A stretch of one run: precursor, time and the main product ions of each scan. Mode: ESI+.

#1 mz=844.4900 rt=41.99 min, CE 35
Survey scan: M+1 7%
563.4131 6
564.4061 18
565.4346 24
566.5487 6
629.6068 20
630.4797 53
631.4329 100
632.5258 27

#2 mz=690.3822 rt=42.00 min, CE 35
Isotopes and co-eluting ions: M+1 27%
226.0420 7
374.3649 4
391.2573 100
490.3228 10
525.2543 5
672.4826 4

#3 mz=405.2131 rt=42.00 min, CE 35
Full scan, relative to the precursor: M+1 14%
145.9437 3
188.1115 46
201.0876 9
204.9990 100
292.0447 9
369.1845 10
387.1853 36

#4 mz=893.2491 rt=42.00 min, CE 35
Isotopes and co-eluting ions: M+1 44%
622.2947 7
623.3011 10
640.4304 10
646.5173 7
647.2414 8
657.3410 30
681.3920 8
709.4617 7
734.2097 7
746.3789 8
760.2131 7
761.3835 9
762.4161 8
776.3886 10
777.5043 7
800.4941 100
805.6175 8
817.3864 7
827.3547 33
848.6539 7
849.8072 7
857.5963 11
860.4053 8
872.3663 21
874.4335 34
875.4011 52
876.5858 8
883.6221 8

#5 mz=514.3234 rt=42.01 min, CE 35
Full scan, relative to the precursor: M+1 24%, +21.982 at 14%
169.0058 5
300.2285 100
383.1185 7
496.3065 11

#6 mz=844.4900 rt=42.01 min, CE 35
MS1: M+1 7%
563.3619 10
564.3983 19
565.3819 25
566.4255 8
629.5775 18
630.4764 53
631.4032 100
632.4390 32

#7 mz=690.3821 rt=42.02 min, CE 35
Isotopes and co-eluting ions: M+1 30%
226.0610 8
374.3015 4
391.2225 100
490.2665 9
525.4057 5
672.3647 5

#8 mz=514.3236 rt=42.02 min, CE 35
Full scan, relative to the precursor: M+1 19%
168.9276 5
300.1802 100
383.2068 7
496.2643 10

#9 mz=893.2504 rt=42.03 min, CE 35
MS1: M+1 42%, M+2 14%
544.4299 10
623.3497 12
628.3669 7
639.4648 14
640.3902 12
646.2642 10
657.2376 25
668.7614 8
707.5037 8
708.3600 14
726.5121 7
743.4462 11
744.4136 10
761.5148 7
762.6461 13
773.2258 7
775.3491 9
776.2285 8
777.2125 9
800.4286 100
805.9750 8
827.5911 13
840.0197 9
854.1813 11
855.5862 10
872.2606 14
874.5895 27
875.5812 19

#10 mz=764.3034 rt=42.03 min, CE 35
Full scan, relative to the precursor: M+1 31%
391.1644 37
487.4362 36
488.1423 34
504.3503 26
517.2813 28
519.5881 24
537.3419 24
552.4584 49
573.4317 23
593.4570 34
605.5549 26
614.0713 24
617.1696 31
630.3484 36
632.3799 33
633.4175 38
648.3471 39
649.1425 44
650.7018 40
657.6461 37
707.1356 28
720.5656 26
727.3188 31
744.6833 28
745.6959 96
746.5772 100
747.4650 26
755.6960 24

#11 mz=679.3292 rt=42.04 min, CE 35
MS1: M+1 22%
247.1252 3
286.1356 5
302.0546 7
362.1489 8
386.0971 8
401.2059 21
415.1059 9
419.2717 12
431.2242 27
433.2604 5
449.2604 4
473.1033 4
484.2686 5
485.2659 5
502.2408 15
503.3334 7
512.3378 10
514.3972 7
520.3369 14
530.1814 55
548.2128 100
580.3879 10
625.3941 3
633.3173 6
643.4078 12
660.6058 6
661.4869 50
670.1804 5

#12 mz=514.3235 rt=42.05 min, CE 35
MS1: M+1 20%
169.0487 6
300.1772 100
383.2606 5
496.2531 7

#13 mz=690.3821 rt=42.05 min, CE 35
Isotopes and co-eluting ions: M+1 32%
226.0388 7
391.2238 100
490.3185 9
525.4208 6
672.4055 7

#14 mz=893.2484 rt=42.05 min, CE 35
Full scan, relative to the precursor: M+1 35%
622.3368 7
623.4517 11
640.2750 6
645.0632 8
647.4260 8
657.4406 23
680.4895 8
681.3836 7
708.5492 7
727.3884 7
744.3839 7
745.4401 8
758.6163 13
761.4844 9
762.4624 6
777.3687 10
778.6716 10
787.1716 12
800.4261 100
805.2031 9
824.8665 8
827.3854 22
830.1083 6
857.5073 11
870.7645 7
872.4238 8
874.5455 37
875.4987 22

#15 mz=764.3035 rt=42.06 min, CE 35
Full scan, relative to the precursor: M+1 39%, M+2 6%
487.4233 50
488.3220 27
551.2527 25
552.3782 23
563.3911 22
612.0444 25
616.0694 29
617.3162 38
630.0919 29
631.5799 35
632.5674 40
633.3237 42
648.5303 24
649.4742 24
650.3482 49
651.1132 28
658.7354 39
671.7346 33
674.3149 55
676.1709 31
706.4650 25
720.5579 24
729.2095 44
735.5038 24
738.6025 22
745.3036 38
746.7430 100
747.7371 22

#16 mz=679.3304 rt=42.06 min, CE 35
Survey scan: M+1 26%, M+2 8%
286.1509 4
302.0342 8
320.1965 4
362.2214 7
383.0517 5
386.1622 5
401.1671 13
403.0283 5
415.2786 7
419.1857 8
431.2136 35
433.1071 10
449.2062 6
484.4188 6
502.2928 10
503.2009 7
512.1850 7
514.2214 6
520.3212 11
530.2312 61
548.2022 100
580.3642 9
586.3329 3
615.4491 3
633.4781 4
643.3984 7
661.2866 48

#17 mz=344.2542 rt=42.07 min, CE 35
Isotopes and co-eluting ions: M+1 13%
185.0543 12
213.0102 100
227.1183 8
326.1597 3

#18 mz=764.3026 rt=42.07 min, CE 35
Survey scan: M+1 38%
389.9874 22
418.5051 22
468.0276 26
504.1436 30
536.1641 27
552.4133 60
581.4599 26
588.1241 28
594.1290 24
599.5119 31
616.5186 24
618.3111 33
625.6072 23
631.4332 45
632.3845 22
633.4876 54
636.7499 34
645.5232 23
651.3603 51
655.9389 42
658.5535 31
681.5012 31
706.5324 25
715.6704 23
720.6012 32
746.4501 100
747.5457 32
755.7863 23

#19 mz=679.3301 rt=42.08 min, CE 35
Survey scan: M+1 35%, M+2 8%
302.1434 11
362.2670 7
386.1309 7
401.1038 13
413.2648 4
415.2067 7
419.1093 13
431.2122 39
433.2001 8
445.3571 5
449.1605 4
473.1835 5
484.3427 4
485.2527 5
502.2959 13
503.1656 7
512.1245 11
514.3746 11
520.4096 15
530.3312 78
548.3276 100
566.3697 5
580.3400 14
616.4289 4
625.4539 5
633.2278 8
643.3521 14
661.3942 66

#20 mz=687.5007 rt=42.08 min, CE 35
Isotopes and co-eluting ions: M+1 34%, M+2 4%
212.9924 33
215.2573 60
243.2280 40
258.2465 27
328.3016 35
344.1315 47
347.1791 43
381.6896 27
473.2883 74
476.4141 26
501.1455 26
512.2983 44
529.9908 100
536.4731 82
539.2140 35
541.4540 36
555.4240 55
557.4097 34
574.4991 47
598.1957 26
612.9421 29
624.3057 37
641.9091 82
651.9407 29
656.1352 46
660.9805 69
669.3996 45
670.4720 88

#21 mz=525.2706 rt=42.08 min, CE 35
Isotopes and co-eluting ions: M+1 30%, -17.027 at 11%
279.1185 100
506.3104 5

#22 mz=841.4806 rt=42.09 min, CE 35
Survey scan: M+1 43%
563.3904 27
629.3935 100

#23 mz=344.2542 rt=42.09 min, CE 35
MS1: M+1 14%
185.0623 13
213.0875 100
227.0378 5
326.1411 4

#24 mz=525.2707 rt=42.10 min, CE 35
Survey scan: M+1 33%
279.1211 100
506.3542 4
507.2764 4

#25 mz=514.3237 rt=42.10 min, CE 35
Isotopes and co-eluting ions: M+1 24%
168.9993 9
170.0093 4
300.1865 81
301.1981 100
384.0399 11
398.2927 7
453.3058 4
497.4468 27
506.0490 14

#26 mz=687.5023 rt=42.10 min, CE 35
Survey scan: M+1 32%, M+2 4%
222.2267 22
226.9279 55
283.0013 21
300.1855 20
344.2085 34
378.3786 42
414.7890 24
440.1531 17
442.7064 16
458.2449 19
473.5706 20
483.0350 18
496.2191 28
525.1981 24
539.3834 31
555.0278 21
556.2455 60
574.7849 16
581.9571 38
596.0956 54
599.3819 17
621.3174 71
642.3630 22
643.4993 41
655.9805 73
664.9011 23
669.3732 72
670.4410 100

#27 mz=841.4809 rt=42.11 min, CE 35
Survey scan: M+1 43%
563.3890 27
629.3878 100

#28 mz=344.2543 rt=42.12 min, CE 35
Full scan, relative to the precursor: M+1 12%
185.0252 12
213.0078 100
227.0800 4

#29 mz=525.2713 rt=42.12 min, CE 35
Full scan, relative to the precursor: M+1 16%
235.0070 9
279.2583 92
314.1584 11
316.1776 11
329.3035 11
360.3304 11
363.2076 9
375.2859 8
393.2188 25
408.1714 9
409.1938 14
415.4745 11
418.7264 11
426.4312 20
428.2476 8
432.0735 14
450.2778 18
454.3102 8
461.0016 14
480.4764 15
481.3566 17
488.3256 21
502.9785 9
506.2834 100
507.3392 22
510.3249 11
515.4686 55
519.0751 15

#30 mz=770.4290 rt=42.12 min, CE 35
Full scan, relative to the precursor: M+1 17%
227.1606 7
283.1963 14
358.2554 27
361.2562 32
395.2251 14
411.3386 26
413.3019 30
441.2689 10
473.1806 32
480.5484 29
498.4650 46
506.5161 7
508.1826 8
525.4224 46
526.2921 70
540.1848 14
545.4097 19
578.5076 14
597.5226 13
606.6029 6
623.5264 9
639.4963 100
641.4490 8
667.4616 16
669.4044 7
726.5714 30
736.8904 29
754.5104 7

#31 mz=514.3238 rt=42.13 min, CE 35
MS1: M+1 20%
168.9810 8
170.0244 5
300.1772 91
301.1825 100
383.2037 4
384.3231 9
496.4820 5
497.2993 16

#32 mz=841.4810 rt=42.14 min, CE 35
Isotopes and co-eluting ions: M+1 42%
563.4091 28
629.4026 100

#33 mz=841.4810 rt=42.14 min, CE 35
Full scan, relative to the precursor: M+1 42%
563.4266 31
564.4896 9
629.4013 100
630.3810 34

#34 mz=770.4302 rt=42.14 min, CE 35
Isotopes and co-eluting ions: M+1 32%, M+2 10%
377.9391 25
378.9334 11
413.4778 12
439.0298 12
440.2134 7
447.2761 11
473.2646 53
498.2886 18
526.4981 100
545.1636 10
582.4768 40
589.5082 20
600.4434 29
615.6969 35
621.6140 24
639.5130 25
642.4977 19
656.8998 10
657.6959 22
669.5312 40
709.8146 10
719.3774 17
725.4817 22
726.6931 24
728.5767 20
749.7664 21
752.8808 31
762.1171 22

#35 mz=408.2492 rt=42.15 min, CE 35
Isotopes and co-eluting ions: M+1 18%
243.1221 9
277.1351 100
309.2856 5
358.3185 4
363.6549 17
364.2822 5
379.2105 6
389.4048 4
390.2303 5

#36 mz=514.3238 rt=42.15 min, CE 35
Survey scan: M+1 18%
168.9180 6
300.1906 100
301.2130 73
383.2318 4
384.1447 6
496.3373 5
497.3389 11

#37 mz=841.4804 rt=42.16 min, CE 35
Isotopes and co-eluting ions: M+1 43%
563.3910 29
564.4223 9
629.4367 100
630.4247 31

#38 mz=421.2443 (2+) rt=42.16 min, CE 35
185.1779 6
213.0510 22
279.1859 41
315.1880 22
532.3030 3
563.4695 100
629.4067 98
660.4568 3

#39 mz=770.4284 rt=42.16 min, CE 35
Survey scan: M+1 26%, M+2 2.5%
309.2466 12
356.2355 20
403.3915 14
413.3066 34
455.1662 25
486.2952 3
526.1398 100
543.5526 7
562.4953 9
578.1895 3
582.7560 17
586.2410 41
596.3898 8
616.2943 3
621.3786 16
636.8643 15
639.4404 60
653.4968 5
657.3712 4
695.0676 5
697.2444 3
717.9968 7
724.5577 11
735.3327 6
742.6946 10
752.5197 40

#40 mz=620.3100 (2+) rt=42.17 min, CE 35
183.0617 4
211.1133 25
279.1045 71
297.0812 9
324.3187 8
342.1707 72
392.3412 5
410.1841 100
439.3436 7
449.4004 5
460.3933 4
470.1154 3
488.2234 9
489.4056 5
507.7867 6
601.3656 12
602.3300 14
1014.5832 6

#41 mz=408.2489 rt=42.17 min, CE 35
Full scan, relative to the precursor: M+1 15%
243.0021 12
249.1923 13
277.0995 100
295.1470 6
390.1931 12

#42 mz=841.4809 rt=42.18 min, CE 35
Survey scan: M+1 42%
563.4105 29
564.4233 8
629.4407 100
630.4125 29

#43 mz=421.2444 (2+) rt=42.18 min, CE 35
185.0891 6
213.0593 24
279.2339 41
315.2010 21
563.4650 99
629.4101 100
660.5351 3

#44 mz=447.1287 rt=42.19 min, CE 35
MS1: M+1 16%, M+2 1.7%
285.0983 100
315.0739 4
334.2363 7

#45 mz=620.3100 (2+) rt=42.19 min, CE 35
183.1241 5
211.0930 29
279.1519 83
297.1134 13
324.2133 7
342.1915 74
391.3806 3
392.2440 4
410.2579 100
439.2365 8
449.3286 4
471.3257 4
488.3342 11
489.3458 3
507.7938 4
601.5513 6
602.3132 12
611.0748 6
1014.6052 9

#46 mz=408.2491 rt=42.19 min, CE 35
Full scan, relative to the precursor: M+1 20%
243.2588 4
249.1130 11
277.0571 100
390.1274 9

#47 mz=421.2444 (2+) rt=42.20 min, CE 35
185.1187 7
213.1283 23
279.2135 38
315.1648 22
563.3821 100
629.3828 93
660.4766 3

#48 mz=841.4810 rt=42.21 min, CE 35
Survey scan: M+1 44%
563.3917 12
564.4449 29
565.5217 9
629.4697 34
630.4230 100
631.4194 46

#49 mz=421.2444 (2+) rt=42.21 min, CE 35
185.0472 7
213.0589 28
279.1240 47
280.1788 4
315.2531 26
563.3973 100
564.3480 23
629.3676 92
630.4740 25
660.4991 4

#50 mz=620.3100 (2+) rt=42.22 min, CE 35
183.1078 7
210.9986 26
279.1282 88
297.0472 8
324.3403 5
342.0972 82
392.1996 3
410.1776 100
439.3837 10
488.2368 9
507.9876 3
601.4078 9
602.4566 10
610.7524 4
1014.6942 8

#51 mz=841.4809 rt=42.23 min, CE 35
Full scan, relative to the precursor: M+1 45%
563.4108 14
564.4360 27
565.4908 6
629.4127 34
630.4006 100
631.4097 30

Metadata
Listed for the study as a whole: food metagenome, blank sample
Acquired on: LTQ-FT (Thermo Fisher Scientific)
Sample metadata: food: Natto; organism: food metagenome
Title: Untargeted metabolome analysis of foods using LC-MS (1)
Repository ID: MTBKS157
